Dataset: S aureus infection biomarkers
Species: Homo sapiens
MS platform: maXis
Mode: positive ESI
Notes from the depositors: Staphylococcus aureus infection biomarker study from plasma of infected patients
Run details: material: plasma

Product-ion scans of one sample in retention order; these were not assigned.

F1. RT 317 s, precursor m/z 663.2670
≤ 10 % at m/z 187.088	267.093	283.109	284.114	291.097	301.122	316.139	329.114	413.173	442.172	459.178.
10–30 % at m/z 188.070	205.097	233.092	255.113	300.142	314.155	315.097	315.133	441.165.
> 30 % at m/z 299.139	313.155.

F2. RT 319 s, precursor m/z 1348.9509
≤ 10 % at m/z 339.269	416.304	434.319	451.324	472.306	899.638	900.647.
10–30 % at m/z 415.304	433.313	450.322.
> 30 % at m/z 414.301	432.312.

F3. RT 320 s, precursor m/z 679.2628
≤ 10 % at m/z 187.087	190.084	269.094	297.086	301.156	341.113	347.120	458.163	529.203.
10–30 % at m/z 115.039	205.095	233.091	305.113	315.102	316.135	330.115	425.136	511.199.
> 30 % at m/z 188.071	315.134	329.113	457.160.

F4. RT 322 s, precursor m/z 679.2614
≤ 10 % at m/z 269.129	299.139	601.233.
10–30 % at m/z 115.038	205.098	297.087	297.122	301.155	315.100	316.137	330.119	330.151	347.124	425.133	511.197	529.210.
> 30 % at m/z 188.071	233.094	315.133	329.114	329.148	457.161.

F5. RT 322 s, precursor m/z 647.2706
≤ 10 % at m/z 172.075	190.086	205.099	255.113	271.107	271.143	283.105	301.122	313.154	315.097	315.133	317.115	326.127	327.134	331.130	349.139	413.173	442.170	443.179.
10–30 % at m/z 300.142	441.164.
> 30 % at m/z 299.139.

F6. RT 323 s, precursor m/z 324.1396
10–30 % at m/z 146.059	148.075	161.068	163.089	187.087	188.093	191.082	211.089	211.122	224.097	225.104	226.117	227.114	229.095	239.115	240.120	257.127	271.112	284.118	300.142.
> 30 % at m/z 271.143	299.139.

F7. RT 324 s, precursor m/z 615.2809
≤ 10 % at m/z 161.129	163.147	201.160	227.117	269.128	283.110	287.138	299.090	301.153	302.129	317.146	401.339	599.249.
10–30 % at m/z 255.109	271.107	285.122	300.142	301.121	314.159	383.330.
> 30 % at m/z 299.139	313.155.

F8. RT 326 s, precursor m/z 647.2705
≤ 10 % at m/z 115.038	190.086	205.097	255.113	271.109	271.144	283.110	285.124	286.131	301.119	326.126	327.134	329.149	331.129	413.172	442.171	444.186.
10–30 % at m/z 300.143	441.166	443.182	647.273.
> 30 % at m/z 299.139.

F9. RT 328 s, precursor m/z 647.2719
≤ 10 % at m/z 115.039	190.086	205.096	255.113	271.110	271.144	283.108	284.117	285.122	286.130	301.120	313.153	315.133	327.134	329.146	331.124	413.171	443.180.
10–30 % at m/z 300.141	441.164	647.271.
> 30 % at m/z 299.139.

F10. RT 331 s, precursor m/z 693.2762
10–30 % at m/z 162.052	205.099	283.108	302.119	315.099	316.136	329.116	329.148	343.167	344.129	373.164	443.185	471.178	691.272.
> 30 % at m/z 188.073	241.100	299.139	300.144	301.116	313.153	315.136	343.127.

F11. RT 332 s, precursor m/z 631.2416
≤ 10 % at m/z 243.115	255.113	271.141	283.110	286.128	300.145	301.119	315.100	315.156	317.151	319.131.
10–30 % at m/z 285.124	299.140	314.159.
> 30 % at m/z 313.155.

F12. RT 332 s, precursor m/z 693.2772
10–30 % at m/z 162.054	188.074	205.099	255.110	287.140	297.088	297.123	299.099	314.151	344.132	443.185	471.180	511.200	690.028	691.036.
> 30 % at m/z 233.093	299.139	313.158	315.136	329.113	329.151	343.129.
